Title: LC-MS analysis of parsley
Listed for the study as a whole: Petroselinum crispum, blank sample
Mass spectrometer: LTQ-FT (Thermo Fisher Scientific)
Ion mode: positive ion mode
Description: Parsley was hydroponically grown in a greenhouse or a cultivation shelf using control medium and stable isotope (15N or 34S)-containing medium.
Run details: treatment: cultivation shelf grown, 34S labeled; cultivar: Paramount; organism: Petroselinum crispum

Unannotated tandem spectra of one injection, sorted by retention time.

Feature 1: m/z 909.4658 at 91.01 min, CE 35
567.1287 : 10
573.3237 : 11
614.7501 : 10
631.3041 : 23
697.4294 : 100
821.5555 : 8
845.2446 : 14
847.7884 : 26
849.5261 : 7
890.5252 : 20

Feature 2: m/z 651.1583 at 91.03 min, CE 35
271.1251 : 100
433.1346 : 4
475.2000 : 3
519.1865 : 63
565.1196 : 6
633.3890 : 3

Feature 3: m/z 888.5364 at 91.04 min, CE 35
472.6624 : 100
529.6577 : 16
552.6694 : 70
631.4464 : 23
659.7465 : 12
673.6802 : 11
842.3422 : 8
870.3001 : 11
870.9678 : 21
878.9905 : 10

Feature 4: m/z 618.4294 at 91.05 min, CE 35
255.2754 : 10
261.0995 : 10
322.8586 : 26
490.3858 : 10
505.4968 : 21
557.9208 : 21
558.9506 : 19
582.4512 : 100
599.7875 : 47
600.5766 : 51

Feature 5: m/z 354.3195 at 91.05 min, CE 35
129.0115 : 2
295.1671 : 6
313.3106 : 100
331.1523 : 52
336.3184 : 14

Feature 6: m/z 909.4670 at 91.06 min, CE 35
322.1649 : 20
594.9786 : 17
646.5572 : 34
671.3439 : 18
697.3950 : 100
752.3857 : 18
781.5226 : 16
848.4941 : 14
871.3717 : 19
891.6151 : 29

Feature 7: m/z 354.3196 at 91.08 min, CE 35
295.2867 : 4
313.2079 : 100
331.1169 : 51
336.3503 : 14

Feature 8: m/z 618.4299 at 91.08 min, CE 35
201.0869 : 13
231.1671 : 24
233.2495 : 23
237.2750 : 16
361.4478 : 15
383.3810 : 26
444.7672 : 20
488.3411 : 14
582.4393 : 55
600.3047 : 100

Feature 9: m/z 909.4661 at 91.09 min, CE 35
328.9317 : 7
397.7734 : 7
421.1699 : 7
631.3350 : 47
697.3782 : 100
775.8696 : 9
837.5052 : 7
859.4423 : 8
865.0065 : 7
891.6216 : 7

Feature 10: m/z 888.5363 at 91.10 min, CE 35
444.6617 : 5
524.4777 : 7
552.5588 : 100
553.6404 : 18
555.0733 : 5
673.5612 : 4
674.5468 : 5
691.6046 : 5
870.9634 : 41
871.7738 : 19

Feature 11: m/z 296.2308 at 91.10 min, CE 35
278.1820 : 100

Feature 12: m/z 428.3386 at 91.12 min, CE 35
138.0877 : 8
156.1052 : 3
392.3763 : 6
410.3872 : 100

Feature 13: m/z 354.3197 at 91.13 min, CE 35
295.2711 : 8
312.6927 : 9
313.3250 : 100
331.0884 : 52
336.3653 : 9

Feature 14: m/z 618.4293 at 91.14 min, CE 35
221.2582 : 33
225.2427 : 12
233.1650 : 18
234.1572 : 13
247.0745 : 20
399.3766 : 12
414.3962 : 22
581.8271 : 13
582.5197 : 81
600.2978 : 100

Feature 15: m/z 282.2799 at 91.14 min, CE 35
94.9508 : 4
135.0860 : 5
139.0936 : 4
149.0723 : 9
163.0498 : 8
184.0422 : 5
191.2118 : 5
212.2217 : 4
247.2074 : 74
265.1641 : 100

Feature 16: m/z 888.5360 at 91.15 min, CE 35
458.7687 : 8
473.6502 : 43
529.6166 : 19
552.5548 : 100
553.4093 : 15
674.3040 : 9
787.2119 : 8
843.3799 : 7
853.4979 : 9
870.8913 : 63

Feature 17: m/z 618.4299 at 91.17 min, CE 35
225.0156 : 14
285.2848 : 16
287.2753 : 14
335.3051 : 18
415.3308 : 16
447.4810 : 12
573.1389 : 14
583.6482 : 52
600.7627 : 17
601.6053 : 100

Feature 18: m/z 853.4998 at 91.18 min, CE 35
320.8894 : 36
433.7134 : 50
489.5195 : 37
763.5539 : 31
779.6437 : 37
793.8215 : 44
806.5172 : 33
809.7089 : 65
835.0691 : 52
835.6868 : 100

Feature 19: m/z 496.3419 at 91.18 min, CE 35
184.0566 : 42
440.3633 : 6
478.4013 : 100

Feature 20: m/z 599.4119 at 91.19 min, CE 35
221.1460 : 10
263.2794 : 9
275.2651 : 7
299.3065 : 13
507.4498 : 100
525.1251 : 9
545.4802 : 8
563.5823 : 18
580.9238 : 11
581.5611 : 76

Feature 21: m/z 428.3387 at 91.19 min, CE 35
138.0670 : 10
156.0569 : 5
314.3554 : 3
392.4610 : 5
410.4608 : 100

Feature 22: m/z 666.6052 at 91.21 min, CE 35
329.0242 : 18
368.1169 : 18
468.8297 : 21
518.4903 : 16
591.6229 : 17
610.0361 : 59
630.9886 : 26
635.4041 : 22
648.4239 : 95
649.2184 : 100

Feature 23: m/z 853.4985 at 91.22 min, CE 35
417.3779 : 52
458.3538 : 37
459.8890 : 29
465.3079 : 35
528.3950 : 35
540.3621 : 35
553.5634 : 37
728.8980 : 30
834.3005 : 35
835.6469 : 100

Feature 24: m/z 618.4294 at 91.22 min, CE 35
233.0499 : 21
362.2801 : 16
366.0750 : 17
400.4036 : 20
491.5508 : 15
565.4828 : 21
568.0679 : 16
577.6803 : 19
583.5886 : 26
601.3740 : 100

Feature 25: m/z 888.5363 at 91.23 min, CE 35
473.6926 : 26
529.6058 : 21
530.5607 : 7
552.5505 : 100
553.6150 : 16
661.6505 : 6
673.3395 : 12
691.4956 : 6
870.7824 : 30
871.9479 : 21

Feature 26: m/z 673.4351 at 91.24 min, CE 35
315.3431 : 11
335.3670 : 8
351.2702 : 11
369.3331 : 14
461.3558 : 20
529.3857 : 13
587.3094 : 9
591.9874 : 10
637.5538 : 36
655.3835 : 100

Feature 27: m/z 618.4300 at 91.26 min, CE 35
197.0065 : 26
226.9538 : 26
255.0521 : 25
270.3117 : 28
345.3880 : 22
484.9387 : 22
565.5008 : 27
583.5682 : 100
600.9074 : 54
601.5580 : 97

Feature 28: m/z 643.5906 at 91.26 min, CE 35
349.3587 : 23
381.2646 : 16
443.0301 : 19
507.1848 : 15
509.2415 : 18
585.5253 : 21
598.0688 : 17
607.4563 : 22
625.5159 : 100
626.5432 : 18

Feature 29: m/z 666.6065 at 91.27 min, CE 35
386.2678 : 52
414.0744 : 24
476.2557 : 20
497.4027 : 21
546.2823 : 30
567.4528 : 18
568.4297 : 17
588.5352 : 21
648.3336 : 100
649.5415 : 38

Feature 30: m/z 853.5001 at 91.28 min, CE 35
417.4699 : 26
540.5131 : 57
633.2572 : 26
719.9282 : 30
743.6046 : 34
761.0939 : 34
791.6816 : 45
793.1720 : 38
834.5657 : 30
835.6997 : 100

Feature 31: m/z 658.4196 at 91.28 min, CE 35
443.5441 : 19
461.4958 : 100
479.1995 : 26
517.3000 : 11
529.4998 : 4
564.4459 : 4
605.2619 : 16
622.9798 : 13
639.4374 : 7
640.5145 : 32

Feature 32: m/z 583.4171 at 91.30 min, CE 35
211.1155 : 6
221.0696 : 7
373.4123 : 6
442.3727 : 7
491.4487 : 14
509.5031 : 11
525.4438 : 6
547.5978 : 16
564.8608 : 26
565.5950 : 100

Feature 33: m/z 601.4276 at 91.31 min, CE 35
321.2857 : 9
415.4600 : 11
425.3358 : 13
508.7114 : 17
509.4748 : 14
521.4963 : 9
564.7663 : 8
565.5700 : 10
582.9358 : 37
583.5536 : 100

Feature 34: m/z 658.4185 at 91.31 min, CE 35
381.2261 : 5
443.4023 : 10
461.4550 : 100
478.8979 : 8
479.5186 : 35
517.5955 : 17
599.3351 : 6
639.2216 : 9
640.4696 : 29
641.4568 : 6

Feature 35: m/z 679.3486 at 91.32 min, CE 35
233.1125 : 31
372.1147 : 59
425.3723 : 31
447.3308 : 41
477.0035 : 29
535.3243 : 27
605.6198 : 30
642.8129 : 44
660.4847 : 100
661.5717 : 35

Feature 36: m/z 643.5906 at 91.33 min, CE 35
349.2365 : 42
361.2056 : 24
442.7461 : 18
444.4486 : 22
583.7465 : 62
589.2584 : 23
594.4888 : 15
598.2366 : 16
607.4689 : 60
625.5038 : 100

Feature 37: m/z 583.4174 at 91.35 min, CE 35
221.1645 : 9
233.0927 : 5
343.3954 : 5
357.2733 : 6
375.4577 : 7
415.4297 : 5
491.5206 : 13
547.5826 : 10
564.8227 : 17
565.4526 : 100

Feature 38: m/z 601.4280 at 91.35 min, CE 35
209.1236 : 6
233.0897 : 8
415.2429 : 7
473.4774 : 6
491.4649 : 5
508.5355 : 8
509.4001 : 9
565.5216 : 24
582.4918 : 17
583.4039 : 100

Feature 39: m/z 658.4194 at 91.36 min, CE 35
443.4222 : 14
461.4802 : 100
479.4408 : 39
517.5009 : 10
576.5349 : 6
605.5202 : 15
615.0679 : 7
623.0615 : 6
639.6046 : 15
640.5869 : 32

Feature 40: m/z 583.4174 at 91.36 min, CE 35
221.1515 : 10
363.4021 : 7
491.4643 : 10
492.3358 : 10
538.2567 : 6
547.5118 : 14
548.5679 : 6
565.4906 : 100
566.4980 : 44
567.3513 : 8

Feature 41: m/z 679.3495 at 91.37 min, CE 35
275.0725 : 27
401.2625 : 68
425.4760 : 26
464.4894 : 30
515.2808 : 23
535.4012 : 50
586.2299 : 28
632.8253 : 33
660.4785 : 100
661.3300 : 48

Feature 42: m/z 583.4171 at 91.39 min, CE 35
221.0872 : 6
233.1093 : 5
283.2986 : 5
375.4029 : 7
483.3882 : 5
491.5286 : 15
503.4705 : 4
509.4714 : 5
547.4728 : 10
565.3517 : 100

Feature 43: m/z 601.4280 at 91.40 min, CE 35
209.1314 : 7
224.9932 : 11
233.0254 : 7
361.4156 : 7
415.3266 : 8
443.4174 : 6
509.7326 : 8
565.5399 : 41
582.8173 : 28
583.5451 : 100

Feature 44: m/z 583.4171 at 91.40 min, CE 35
221.1273 : 11
415.4324 : 6
491.5152 : 17
492.5326 : 7
538.0767 : 6
547.5406 : 10
548.5785 : 7
565.4159 : 100
566.5362 : 36
567.4597 : 7

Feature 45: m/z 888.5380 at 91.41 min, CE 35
429.4549 : 6
444.4833 : 7
472.1329 : 10
472.7530 : 100
529.5190 : 42
552.5976 : 69
673.6425 : 20
852.8434 : 6
869.4513 : 12
870.8124 : 72

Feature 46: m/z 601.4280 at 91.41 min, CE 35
361.4109 : 23
379.4387 : 8
416.4166 : 12
500.2516 : 9
547.5793 : 8
548.4368 : 8
559.1403 : 9
566.5491 : 26
583.8301 : 68
584.6005 : 100

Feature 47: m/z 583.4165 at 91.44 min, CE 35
221.2297 : 10
345.4001 : 6
375.4109 : 7
397.4196 : 6
491.4362 : 11
492.5427 : 9
509.4101 : 6
547.5571 : 12
565.4422 : 100
566.4935 : 42

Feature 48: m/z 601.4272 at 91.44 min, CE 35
221.1093 : 6
362.3591 : 7
371.3062 : 6
433.8380 : 5
438.3342 : 5
510.3107 : 11
548.5410 : 8
566.4733 : 32
583.4186 : 40
584.4283 : 100

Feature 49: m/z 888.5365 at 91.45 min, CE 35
420.3003 : 5
529.4552 : 29
552.6194 : 100
655.7601 : 5
673.4389 : 20
758.6281 : 7
844.7804 : 4
851.6074 : 6
869.6512 : 7
870.8093 : 25

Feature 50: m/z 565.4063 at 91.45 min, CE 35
221.1578 : 14
271.0933 : 100
385.3466 : 12
397.4473 : 14
433.1818 : 52
465.5027 : 9
473.4424 : 32
509.4820 : 11
546.8553 : 18
547.5345 : 68

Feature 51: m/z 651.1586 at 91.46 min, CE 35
271.1518 : 100
403.0812 : 3
433.1244 : 5
475.2960 : 2
519.2396 : 60
565.2073 : 5
632.6177 : 4

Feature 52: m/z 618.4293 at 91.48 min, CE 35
221.2361 : 18
225.0411 : 17
233.1107 : 21
255.2079 : 19
414.4100 : 20
490.4929 : 18
567.5517 : 18
582.5279 : 100
599.7214 : 28
600.5583 : 59

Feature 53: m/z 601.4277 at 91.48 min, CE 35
251.2119 : 7
286.1936 : 5
365.2371 : 5
421.9520 : 5
522.5676 : 8
565.4984 : 10
566.6297 : 12
583.5250 : 48
584.5085 : 100
592.9548 : 10

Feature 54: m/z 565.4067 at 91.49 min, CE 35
221.1783 : 16
271.1166 : 100
357.2764 : 17
397.4471 : 23
433.1312 : 51
473.4490 : 30
509.5360 : 15
529.5539 : 13
546.8621 : 20
547.6174 : 64

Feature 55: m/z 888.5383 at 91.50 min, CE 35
524.6998 : 11
529.5427 : 57
552.5825 : 100
659.6152 : 9
673.5856 : 24
688.0344 : 7
691.4861 : 13
835.5236 : 11
852.3068 : 8
870.8161 : 76

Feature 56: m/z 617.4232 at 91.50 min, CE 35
373.3809 : 7
379.4159 : 7
395.4725 : 6
525.1813 : 11
543.5858 : 6
559.1745 : 6
563.4507 : 9
571.3128 : 8
581.4322 : 20
599.3765 : 100

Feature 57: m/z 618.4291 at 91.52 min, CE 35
221.2128 : 22
233.2140 : 22
255.2822 : 28
383.3416 : 25
414.3966 : 24
490.3369 : 20
581.8902 : 27
582.4984 : 100
599.5544 : 33
600.4843 : 83

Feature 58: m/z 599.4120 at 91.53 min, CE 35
221.1936 : 14
233.2721 : 9
235.1481 : 7
299.3011 : 6
377.3937 : 9
415.3111 : 5
507.4706 : 33
545.5684 : 5
563.5095 : 8
581.4286 : 100

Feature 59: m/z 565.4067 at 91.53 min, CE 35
197.1547 : 10
221.2178 : 18
271.1517 : 100
277.2668 : 12
331.3597 : 13
433.1592 : 39
473.4554 : 24
509.4916 : 17
546.9734 : 33
547.6392 : 81

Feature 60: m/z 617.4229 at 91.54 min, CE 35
287.2379 : 6
305.1808 : 5
379.4194 : 5
421.4146 : 4
431.4272 : 4
433.3946 : 7
571.3519 : 10
581.4444 : 16
598.8430 : 12
599.5135 : 100
